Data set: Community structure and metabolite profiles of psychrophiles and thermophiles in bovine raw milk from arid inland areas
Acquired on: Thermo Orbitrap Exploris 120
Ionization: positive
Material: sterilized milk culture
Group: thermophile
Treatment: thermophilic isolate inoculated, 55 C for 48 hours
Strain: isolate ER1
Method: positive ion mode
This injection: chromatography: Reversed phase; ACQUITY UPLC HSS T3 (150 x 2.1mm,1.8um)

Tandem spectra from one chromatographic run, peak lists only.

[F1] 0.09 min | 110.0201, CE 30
over 30%	77.999, 87.004, 88.004
5 to 30%	42.034, 78.999, 97.009
up to 5%	68.993, 77.001, 86.006, 98.014, 110.020

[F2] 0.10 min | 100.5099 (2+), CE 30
over 30%	59.060, 70.013, 79.018, 88.004, 88.023
5 to 30%	67.510, 73.932, 91.347, 98.006, 108.549, 112.949, 173.588

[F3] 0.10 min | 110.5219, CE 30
over 30%	42.034, 77.999, 87.004, 88.004
5 to 30%	78.999, 97.010
up to 5%	89.002, 96.009

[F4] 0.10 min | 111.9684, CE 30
over 30%	88.004, 89.002
5 to 30%	42.034, 78.999, 79.997, 97.009, 98.007
up to 5%	90.000, 100.012

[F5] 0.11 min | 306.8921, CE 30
over 30%	255.881
5 to 30%	64.061, 73.908, 100.869, 193.881, 204.961, 221.875, 237.872, 283.878

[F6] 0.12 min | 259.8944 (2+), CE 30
over 30%	173.869, 207.877, 225.884, 235.868, 253.881
5 to 30%	57.727, 84.016, 89.825, 130.162, 163.887, 191.880, 226.888, 329.922, 396.732, 435.782

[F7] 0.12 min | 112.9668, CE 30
over 30%	89.002
5 to 30%	42.034, 72.937, 79.997, 90.001, 98.007
up to 5%	71.940, 90.948, 91.001, 99.006, 101.011

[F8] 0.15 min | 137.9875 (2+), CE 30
over 30%	114.971
5 to 30%	55.934, 96.961, 137.987
up to 5%	56.965, 116.972, 155.003

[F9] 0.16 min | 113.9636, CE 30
over 30%	72.937, 90.001, 90.948, 113.964
5 to 30%	42.034, 71.940, 91.001, 99.006, 100.006
up to 5%	44.050, 80.995, 108.958

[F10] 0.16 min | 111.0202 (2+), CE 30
over 30%	87.004, 88.004, 99.512
5 to 30%	77.999, 78.999, 88.503, 89.002, 89.507, 90.507, 97.009, 98.512, 100.510, 113.964, 115.964, 131.974, 133.975, 138.980
up to 5%	79.997, 87.505, 98.007, 100.013, 111.020

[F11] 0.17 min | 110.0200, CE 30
over 30%	42.034, 77.999, 87.004, 88.004
5 to 30%	78.999, 97.009
up to 5%	86.006, 96.009

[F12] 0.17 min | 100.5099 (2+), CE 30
over 30%	48.377, 57.311, 57.590, 59.060, 62.501, 68.398, 72.785, 75.206, 79.018, 89.002

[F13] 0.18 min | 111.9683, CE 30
over 30%	88.004, 89.002
5 to 30%	42.034, 78.999, 79.997, 97.009, 98.007
up to 5%	90.001, 100.013

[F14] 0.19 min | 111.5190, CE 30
over 30%	88.004, 89.002
5 to 30%	42.034, 78.999, 97.010, 98.007
up to 5%	79.997, 87.004, 100.014

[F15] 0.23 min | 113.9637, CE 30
over 30%	72.937, 90.001, 90.948, 113.964
5 to 30%	42.034, 71.940, 91.000, 99.006, 100.006
up to 5%	44.049, 80.996, 108.958

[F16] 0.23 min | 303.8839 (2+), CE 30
over 30%	208.883, 226.894, 280.868
5 to 30%	173.870, 190.873, 231.900, 235.868, 243.867, 252.873, 253.881
up to 5%	67.925, 157.724, 172.862, 236.878, 238.877, 239.379, 249.912, 424.305, 511.409

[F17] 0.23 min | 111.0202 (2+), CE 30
over 30%	87.004, 88.004, 99.512
5 to 30%	77.999, 78.999, 88.503, 89.002, 89.507, 90.507, 97.009, 98.512, 100.510, 113.964, 115.964, 131.974, 133.975, 138.980
up to 5%	87.505, 98.007, 100.013, 111.020, 117.960

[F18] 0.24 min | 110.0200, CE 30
over 30%	42.034, 77.999, 87.004, 88.004
5 to 30%	78.999, 97.009
up to 5%	86.006, 96.009

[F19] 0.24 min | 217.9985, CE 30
over 30%	54.982, 129.022, 176.972, 190.005, 208.014

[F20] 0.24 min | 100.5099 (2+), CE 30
over 30%	48.788, 59.060, 67.311, 70.012, 79.018, 88.004
5 to 30%	59.932

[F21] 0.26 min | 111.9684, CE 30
over 30%	88.004, 89.002
5 to 30%	42.034, 78.999, 97.009, 98.007
up to 5%	79.997, 90.001, 100.014

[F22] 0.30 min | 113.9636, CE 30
over 30%	72.937, 90.001, 90.948, 113.964
5 to 30%	42.034, 91.001, 99.006, 100.006, 108.958
up to 5%	44.050, 71.940

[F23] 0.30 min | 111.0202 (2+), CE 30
over 30%	87.004, 88.004, 99.512
5 to 30%	77.999, 78.999, 87.505, 88.503, 89.002, 89.507, 90.507, 97.009, 98.007, 98.512, 100.510, 113.964, 115.964, 131.974, 133.975, 138.980
up to 5%	79.997, 100.013, 111.020

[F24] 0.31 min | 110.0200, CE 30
over 30%	77.999, 87.004, 88.004
5 to 30%	42.034, 78.999, 97.009
up to 5%	86.006, 96.009

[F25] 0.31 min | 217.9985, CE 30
over 30%	69.946, 127.915, 191.243, 208.014

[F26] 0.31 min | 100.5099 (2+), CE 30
over 30%	56.965, 59.060, 70.013, 88.004, 89.002, 97.010
5 to 30%	46.591, 62.970, 66.071, 67.314, 78.504, 78.563, 79.018, 149.166, 161.465

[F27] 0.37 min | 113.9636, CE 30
over 30%	72.937, 90.948, 113.964
5 to 30%	90.001, 91.001, 99.006, 108.958
up to 5%	42.034, 44.049, 55.934, 71.940, 100.006

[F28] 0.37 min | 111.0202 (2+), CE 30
over 30%	87.004, 88.004, 99.512
5 to 30%	77.999, 78.999, 88.503, 89.002, 89.507, 90.507, 97.009, 98.512, 100.510, 113.964, 115.964, 131.974, 133.975, 138.980
up to 5%	87.505, 98.007, 111.020, 116.972, 117.959

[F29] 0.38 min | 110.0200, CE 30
over 30%	77.999, 87.004, 88.004
5 to 30%	42.034, 78.999, 97.009
up to 5%	86.006, 96.009

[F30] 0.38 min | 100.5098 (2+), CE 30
over 30%	59.060, 79.018, 88.004, 89.002, 97.010, 98.007
5 to 30%	72.719, 115.964, 129.060

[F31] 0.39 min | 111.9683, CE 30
over 30%	88.004, 89.002
5 to 30%	42.034, 78.999, 97.010, 98.007
up to 5%	79.997, 90.001, 100.014

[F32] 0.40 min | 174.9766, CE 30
over 30%	112.976, 133.930, 136.874, 148.019, 151.940, 167.906

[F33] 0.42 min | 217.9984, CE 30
over 30%	49.792, 52.317, 113.001, 122.691, 176.973, 179.539, 207.876

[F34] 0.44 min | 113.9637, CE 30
over 30%	72.937, 90.948, 113.964
5 to 30%	90.001, 91.001, 99.006, 108.958
up to 5%	42.034, 44.050, 55.934, 71.940, 100.006

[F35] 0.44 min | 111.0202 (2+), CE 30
over 30%	87.004, 88.004, 99.512
5 to 30%	77.999, 78.999, 87.505, 88.503, 89.002, 89.507, 90.507, 97.009, 98.007, 98.512, 100.510, 113.964, 115.964, 131.974, 133.975, 138.980
up to 5%	100.013, 111.020, 116.972

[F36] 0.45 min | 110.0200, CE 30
over 30%	77.999, 87.004, 88.004
5 to 30%	42.034, 97.009
up to 5%	78.999, 86.006, 96.009

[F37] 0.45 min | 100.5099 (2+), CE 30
over 30%	79.018, 88.004, 89.002
5 to 30%	59.060, 67.510, 69.303, 78.999, 83.013, 88.023, 97.010, 98.007, 111.690, 120.788, 136.632, 149.047

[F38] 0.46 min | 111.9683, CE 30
over 30%	88.004, 89.002
5 to 30%	42.034, 78.999, 97.010, 98.007
up to 5%	79.997, 90.001, 100.014

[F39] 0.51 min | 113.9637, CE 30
over 30%	72.937, 90.948, 113.964
5 to 30%	90.001, 91.000, 99.006, 108.958
up to 5%	42.034, 44.049, 71.940, 100.006

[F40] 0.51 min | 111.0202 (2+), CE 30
over 30%	77.999, 87.004, 88.004, 99.512
5 to 30%	78.999, 87.505, 88.503, 89.002, 89.507, 90.507, 97.010, 98.007, 98.512, 100.510, 113.964, 115.964, 131.974, 133.975
up to 5%	78.500, 100.013, 116.972, 138.980

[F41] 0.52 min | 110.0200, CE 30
over 30%	77.999, 87.004, 88.004
5 to 30%	42.034, 97.009
up to 5%	78.999, 86.006, 96.009

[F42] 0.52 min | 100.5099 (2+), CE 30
over 30%	59.061, 79.018, 88.004, 89.002
5 to 30%	52.593, 52.630, 56.965, 59.402, 67.510, 70.013, 88.023, 90.001, 96.093, 97.010, 98.007, 100.510, 115.964, 188.603

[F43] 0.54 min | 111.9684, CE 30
over 30%	88.004, 89.002
5 to 30%	42.034, 78.999, 97.009, 98.007
up to 5%	79.997, 90.001

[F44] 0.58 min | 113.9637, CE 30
over 30%	72.937, 90.948, 113.964
5 to 30%	90.001, 91.001, 99.006, 108.958
up to 5%	42.034, 44.050, 100.006

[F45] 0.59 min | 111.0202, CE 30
over 30%	77.999, 87.004, 88.004
5 to 30%	42.034, 78.999, 89.002, 97.010, 98.007
up to 5%	96.009

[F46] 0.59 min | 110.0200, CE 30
over 30%	77.999, 87.004, 88.004
5 to 30%	42.034, 97.009
up to 5%	78.999, 86.006, 96.009

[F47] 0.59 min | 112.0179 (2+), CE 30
over 30%	88.004, 89.002, 99.512
5 to 30%	78.999, 88.503, 90.507, 97.009, 98.007, 100.510, 115.964, 117.960, 133.975, 135.970, 138.980
up to 5%	70.942, 79.498, 79.997, 89.503, 90.001, 91.504, 100.013, 140.975

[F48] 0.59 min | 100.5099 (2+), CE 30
over 30%	59.060, 79.018, 88.004, 89.002, 97.010
5 to 30%	47.495, 50.665, 55.054, 56.456, 56.965, 61.966, 63.119, 67.996, 88.023, 88.503, 98.007, 133.975, 146.386

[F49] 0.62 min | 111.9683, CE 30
over 30%	88.004, 89.002
5 to 30%	42.034, 78.999, 97.009, 98.007
up to 5%	70.942, 79.996, 90.001, 100.013

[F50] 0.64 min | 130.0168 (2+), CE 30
over 30%	88.953, 128.019, 130.017
5 to 30%	68.982, 70.980, 82.014, 83.014, 84.011, 84.045, 86.993, 88.990, 89.940, 100.024, 101.025, 102.022, 106.963, 110.009, 111.009, 112.006, 148.977
up to 5%	107.950, 146.030

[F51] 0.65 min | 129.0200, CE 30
over 30%	68.982, 82.014, 86.993, 88.953, 100.024, 110.009, 129.020
5 to 30%	69.983, 70.980, 83.014, 84.011, 84.044, 86.956, 86.964, 87.993, 88.990, 101.025, 102.022, 105.003, 111.010, 112.006, 118.035

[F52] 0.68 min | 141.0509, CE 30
over 30%	56.965, 82.014, 100.024, 113.964, 116.972, 118.968
5 to 30%	56.942, 58.961, 72.937, 84.960, 88.953, 97.969, 101.025, 117.970, 117.980, 118.035, 123.040, 128.019, 131.974
up to 5%	83.015, 125.973, 141.051

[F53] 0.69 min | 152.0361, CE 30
over 30%	82.014, 100.024, 110.009, 128.019, 129.020
5 to 30%	68.982, 83.014, 84.011, 86.993, 101.025, 102.022, 105.003, 111.010, 112.006, 130.017, 146.030
up to 5%	69.983, 70.980, 87.993, 88.990, 118.035, 147.031

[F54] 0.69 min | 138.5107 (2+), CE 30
over 30%	56.965, 84.960
5 to 30%	97.991, 110.009, 114.971, 128.019
up to 5%	102.970, 116.002, 124.500, 129.020

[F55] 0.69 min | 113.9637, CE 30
over 30%	72.937, 113.964
5 to 30%	44.050, 90.001, 90.948, 99.006
up to 5%	42.034, 71.029, 71.940, 91.000, 100.006, 108.958

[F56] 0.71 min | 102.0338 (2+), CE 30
over 30%	70.013, 79.018
5 to 30%	56.965, 58.505, 67.510, 81.521, 88.023, 90.526
up to 5%	49.499, 61.007, 70.514, 76.515, 79.520

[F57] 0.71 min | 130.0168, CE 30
over 30%	88.953
5 to 30%	84.044, 89.940, 97.008, 102.022, 106.963, 107.951, 125.962, 128.020, 130.017
up to 5%	68.952, 71.929, 78.997, 84.011, 88.991, 100.024, 107.002, 111.010, 112.006, 114.971, 120.023

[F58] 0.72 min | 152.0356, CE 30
over 30%	100.024, 110.009, 128.019
5 to 30%	68.982, 82.014, 86.993, 101.025, 105.003, 111.010, 118.035, 129.020, 130.016, 146.030
up to 5%	69.983, 83.015, 84.011, 87.993, 102.022, 112.006, 147.031

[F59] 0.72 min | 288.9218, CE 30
over 30%	90.977
5 to 30%	220.935

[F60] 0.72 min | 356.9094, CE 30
over 30%	90.977, 220.935
up to 5%	288.922
